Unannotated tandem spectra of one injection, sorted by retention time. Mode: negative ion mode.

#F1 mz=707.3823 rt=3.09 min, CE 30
dominant (over 40%): 191.0559	353.0882
intermediate (10 to 40%): 173.0451	179.0346

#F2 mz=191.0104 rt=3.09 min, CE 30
dominant (over 40%): 108.0205	109.0295	111.0443	127.0390

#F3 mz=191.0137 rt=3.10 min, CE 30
dominant (over 40%): 109.0290	111.0082	127.0388

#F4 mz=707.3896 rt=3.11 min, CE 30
dominant (over 40%): 191.0559	353.0882
intermediate (10 to 40%): 173.0452	179.0349
minor (up to 10%): 135.0449

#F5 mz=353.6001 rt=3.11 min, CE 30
dominant (over 40%): 191.0559	192.0596
intermediate (10 to 40%): 135.0443	136.0477	173.0451
minor (up to 10%): 127.0398	174.0486	179.0335	180.0385	191.1448

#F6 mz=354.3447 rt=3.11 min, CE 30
dominant (over 40%): 191.0560	192.0592
intermediate (10 to 40%): 135.0447	136.0480
minor (up to 10%): 127.0397	173.0454	174.0488	179.0357	180.0387

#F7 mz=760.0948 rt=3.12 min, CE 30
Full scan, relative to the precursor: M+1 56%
dominant (over 40%): 407.0078	598.0656	760.0975
intermediate (10 to 40%): 362.0106	408.0159	553.0644
minor (up to 10%): 425.0177

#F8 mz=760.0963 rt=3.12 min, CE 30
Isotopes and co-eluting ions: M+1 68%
dominant (over 40%): 407.0064	408.0163	553.0657	598.0627	760.0949
intermediate (10 to 40%): 346.0111	362.0107	406.0041	552.0673
minor (up to 10%): 263.1530

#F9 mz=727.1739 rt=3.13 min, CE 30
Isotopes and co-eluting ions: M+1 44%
dominant (over 40%): 191.0564	353.0886
intermediate (10 to 40%): 375.0693
minor (up to 10%): 173.0422

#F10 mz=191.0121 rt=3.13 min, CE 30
dominant (over 40%): 108.0204	109.0288
intermediate (10 to 40%): 119.1509	127.0385

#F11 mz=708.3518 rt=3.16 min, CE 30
dominant (over 40%): 191.0559
intermediate (10 to 40%): 173.0453	174.0481	179.0347	192.0592	353.0879	354.0919
minor (up to 10%): 135.0447	180.0381

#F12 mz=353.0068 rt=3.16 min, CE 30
dominant (over 40%): 191.0559
intermediate (10 to 40%): 135.0448	173.0451
minor (up to 10%): 127.0396	179.0347

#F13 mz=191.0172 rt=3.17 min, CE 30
dominant (over 40%): 108.0212	109.0290	127.0381
intermediate (10 to 40%): 111.0089	111.0434

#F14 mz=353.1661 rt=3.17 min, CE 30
dominant (over 40%): 191.0559
intermediate (10 to 40%): 135.0448	173.0452
minor (up to 10%): 127.0397	179.0345

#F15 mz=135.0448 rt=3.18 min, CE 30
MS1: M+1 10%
dominant (over 40%): 134.0359	135.0456

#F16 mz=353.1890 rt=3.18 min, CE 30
dominant (over 40%): 191.0559
intermediate (10 to 40%): 135.0448	173.0452
minor (up to 10%): 127.0397	179.0347

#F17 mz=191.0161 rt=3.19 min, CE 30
dominant (over 40%): 108.0226	109.0301	127.0396

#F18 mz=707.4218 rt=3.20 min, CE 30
dominant (over 40%): 191.0558	353.0881
intermediate (10 to 40%): 173.0452	179.0347
minor (up to 10%): 135.0448

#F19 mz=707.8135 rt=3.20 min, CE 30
dominant (over 40%): 191.0560	353.0879	354.0919
intermediate (10 to 40%): 173.0452	174.0485	179.0349	192.0594
minor (up to 10%): 180.0382

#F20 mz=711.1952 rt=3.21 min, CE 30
dominant (over 40%): 191.0541	192.0594	193.0603	354.0950	356.0967
intermediate (10 to 40%): 173.0459	180.0384	194.0647

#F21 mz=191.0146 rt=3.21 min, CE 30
dominant (over 40%): 108.0216	109.0290	127.0407

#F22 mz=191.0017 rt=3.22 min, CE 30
dominant (over 40%): 109.0293	127.0391
intermediate (10 to 40%): 108.0188	109.9127

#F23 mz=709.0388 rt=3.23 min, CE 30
dominant (over 40%): 173.0453	191.0559	353.0876	354.0924	355.0937
intermediate (10 to 40%): 174.0487	179.0347	180.0380	192.0596	193.0606

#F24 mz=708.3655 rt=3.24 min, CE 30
dominant (over 40%): 191.0560	353.0880	354.0913
intermediate (10 to 40%): 173.0451	174.0486	179.0346	192.0596
minor (up to 10%): 135.0448	180.0381

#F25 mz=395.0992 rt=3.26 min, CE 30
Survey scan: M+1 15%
dominant (over 40%): 173.0446

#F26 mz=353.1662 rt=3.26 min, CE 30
dominant (over 40%): 191.0559
intermediate (10 to 40%): 135.0447	173.0453
minor (up to 10%): 127.0396	179.0347

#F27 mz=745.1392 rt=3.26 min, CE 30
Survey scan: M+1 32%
dominant (over 40%): 391.0450
intermediate (10 to 40%): 191.0542	353.0856
minor (up to 10%): 375.0748

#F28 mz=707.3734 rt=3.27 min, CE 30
dominant (over 40%): 173.0453	191.0559	353.0883
intermediate (10 to 40%): 179.0346
minor (up to 10%): 135.0445	353.2042

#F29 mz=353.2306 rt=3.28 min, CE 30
dominant (over 40%): 191.0559
intermediate (10 to 40%): 135.0448	173.0453
minor (up to 10%): 127.0395	179.0348

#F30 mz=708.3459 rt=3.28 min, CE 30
dominant (over 40%): 173.0451	191.0560	353.0881	354.0918
intermediate (10 to 40%): 174.0487	179.0348	192.0594
minor (up to 10%): 180.0381

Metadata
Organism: Ipomoea batatas
Acquired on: Shimadzu LCMS-9030
This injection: extract: 80% methanol; method: reversed-phase C18, negative mode, Shimadzu LCMS-9030 qTOF; material: leaves; strain: Jane; number: 4; sample source: leaves Biological Replication
Dataset: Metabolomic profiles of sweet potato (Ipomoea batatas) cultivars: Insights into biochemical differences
